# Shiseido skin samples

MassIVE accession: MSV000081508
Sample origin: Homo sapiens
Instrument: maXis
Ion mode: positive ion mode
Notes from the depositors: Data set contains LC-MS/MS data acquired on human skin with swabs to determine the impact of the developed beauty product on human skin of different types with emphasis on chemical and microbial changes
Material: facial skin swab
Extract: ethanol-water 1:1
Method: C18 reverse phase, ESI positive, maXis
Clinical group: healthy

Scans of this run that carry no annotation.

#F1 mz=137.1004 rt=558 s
119.060:100
132.960:68

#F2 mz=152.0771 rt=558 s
100.955:11
111.074:18
118.972:17
133.931:24
152.080:100

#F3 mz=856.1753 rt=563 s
265.850:34
268.012:63
268.994:35
299.076:43
301.069:58
371.106:36
372.096:100
373.098:51
374.097:62
449.239:36

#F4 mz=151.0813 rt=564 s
92.908:76
95.064:53
132.965:100
133.974:52

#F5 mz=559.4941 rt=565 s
101.069:68
167.074:100
175.102:69
256.824:60
284.813:56
300.826:56
352.789:77
353.172:79
542.487:82
543.116:82

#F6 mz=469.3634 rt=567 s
82.943:46
162.911:19
190.902:25
278.826:26
287.175:100
303.102:37
461.967:30
466.501:37
467.043:20
467.356:40

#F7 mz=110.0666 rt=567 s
74.935:15
110.070:100

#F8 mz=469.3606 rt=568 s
115.078:97
115.113:91
176.094:40
279.294:74
287.167:86
340.776:37
356.836:20
419.292:31
422.956:83
467.318:100

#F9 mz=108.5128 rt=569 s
108.054:51
108.081:100

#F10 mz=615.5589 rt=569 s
185.944:50
190.906:100
281.111:60
304.979:60
360.972:74
364.974:79
412.937:57
448.126:48
454.923:55
550.724:48

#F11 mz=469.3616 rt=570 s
158.963:84
180.974:66
189.042:75
251.803:69
280.872:80
296.896:69
328.774:100
398.760:58
403.993:72
450.437:67

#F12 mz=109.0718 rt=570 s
90.316:8
98.506:49
99.510:100

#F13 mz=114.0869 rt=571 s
100.351:5
114.089:100

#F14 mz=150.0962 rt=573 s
82.943:100

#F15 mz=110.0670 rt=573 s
98.962:100

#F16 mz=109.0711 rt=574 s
93.044:100

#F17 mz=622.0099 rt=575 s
117.089:96
209.966:68
266.926:64
284.814:100
308.155:62
329.962:63
345.815:63
394.300:63
458.741:68
477.997:65

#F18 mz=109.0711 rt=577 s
99.512:100

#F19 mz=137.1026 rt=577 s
136.079:100
137.069:74
137.085:85

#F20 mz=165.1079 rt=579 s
83.057:15
117.959:12
122.071:12
122.092:12
124.086:27
125.072:12
130.062:12
148.087:4
165.111:100

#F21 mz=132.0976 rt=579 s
85.051:17
86.098:100
91.009:61

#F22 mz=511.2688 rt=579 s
134.023:21
142.938:100
172.978:16
186.066:20
216.922:16
331.118:21
386.065:18
444.954:15
469.371:22
470.384:21

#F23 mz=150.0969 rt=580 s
80.947:100
132.966:79

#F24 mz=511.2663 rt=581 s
80.947:15
120.984:20
142.938:100
184.884:25
226.958:14
249.942:14
254.247:20
282.283:35
385.272:21
509.500:27

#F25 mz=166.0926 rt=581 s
124.090:41
125.084:65
137.103:100
138.091:77

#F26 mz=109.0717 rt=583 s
91.606:5
109.075:100

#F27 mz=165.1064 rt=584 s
82.067:100
98.058:83
119.957:84

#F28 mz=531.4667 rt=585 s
142.937:100
198.194:50
223.079:52
252.044:53
260.871:61
319.253:55
327.113:47
363.006:41
384.854:47
511.297:79

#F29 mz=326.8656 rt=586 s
90.975:66
158.960:100
206.915:16
208.915:25
253.911:29
268.967:17
280.844:22
284.177:23
284.815:17
325.274:17

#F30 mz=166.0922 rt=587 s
124.086:100
125.075:58
148.088:32
149.078:59

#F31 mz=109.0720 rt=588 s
87.446:4
100.013:22
109.076:100

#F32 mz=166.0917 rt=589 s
82.025:30
124.086:100
149.081:24

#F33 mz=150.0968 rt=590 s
82.944:84
108.056:100
132.050:59

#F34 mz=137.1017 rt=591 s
80.948:82
97.092:100

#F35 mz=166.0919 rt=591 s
82.945:93
107.054:78
115.146:17
150.085:100

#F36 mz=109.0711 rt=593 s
109.075:100

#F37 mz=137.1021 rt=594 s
136.060:29
136.083:17
136.114:25
137.085:51
137.108:100

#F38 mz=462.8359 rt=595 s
90.975:34
96.925:13
108.992:21
137.090:22
184.883:10
218.936:12
226.951:100
227.965:17
342.807:11
352.794:14

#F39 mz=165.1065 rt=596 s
124.069:78
124.117:58
137.085:60
148.096:100

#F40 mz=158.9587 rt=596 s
90.975:100
107.197:2
158.958:10

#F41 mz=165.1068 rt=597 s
83.072:48
97.075:31
123.096:46
124.084:99
125.078:35
125.104:81
125.986:21
139.084:15
148.086:100

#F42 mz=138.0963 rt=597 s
96.053:100
119.046:85

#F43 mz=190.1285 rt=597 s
132.082:76
137.963:48
147.928:69
156.936:16
164.098:58
172.084:85
173.065:68
175.089:100
176.118:69
188.114:53

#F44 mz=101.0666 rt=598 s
79.013:7
88.023:13
98.005:5
101.070:100

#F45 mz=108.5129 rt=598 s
81.042:81
83.936:55
89.005:84
89.960:65
91.938:25
95.014:96
97.924:53
98.011:100
98.118:15

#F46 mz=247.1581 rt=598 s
117.995:13
124.087:100
139.973:10
154.067:11
202.923:12
206.134:14
207.143:11
218.139:14
230.110:11
239.928:12

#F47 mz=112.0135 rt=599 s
79.015:22
88.004:55
88.022:54
97.009:85
97.029:33
100.011:100
100.030:28
101.013:27
106.012:61
110.014:33

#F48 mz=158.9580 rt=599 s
89.939:23
96.972:79
97.966:24
112.968:25
117.957:38
126.970:28
131.973:23
135.968:47
140.959:100
153.980:42

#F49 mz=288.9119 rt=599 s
143.995:39
160.884:37
173.893:34
236.905:34
248.900:100
265.913:42
266.912:97
268.908:36
270.911:48
286.922:46

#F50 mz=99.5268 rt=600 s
77.997:13
79.017:59
83.995:7
87.002:11
88.023:99
89.019:6
91.027:12
97.008:33
97.028:100
98.008:8

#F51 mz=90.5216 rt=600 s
79.019:12
88.023:100
90.521:17

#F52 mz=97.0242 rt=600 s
77.999:100
87.007:94

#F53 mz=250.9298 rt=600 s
133.974:24
158.925:21
170.927:29
194.949:31
204.939:24
209.950:31
214.917:41
222.940:43
232.925:100
234.944:27
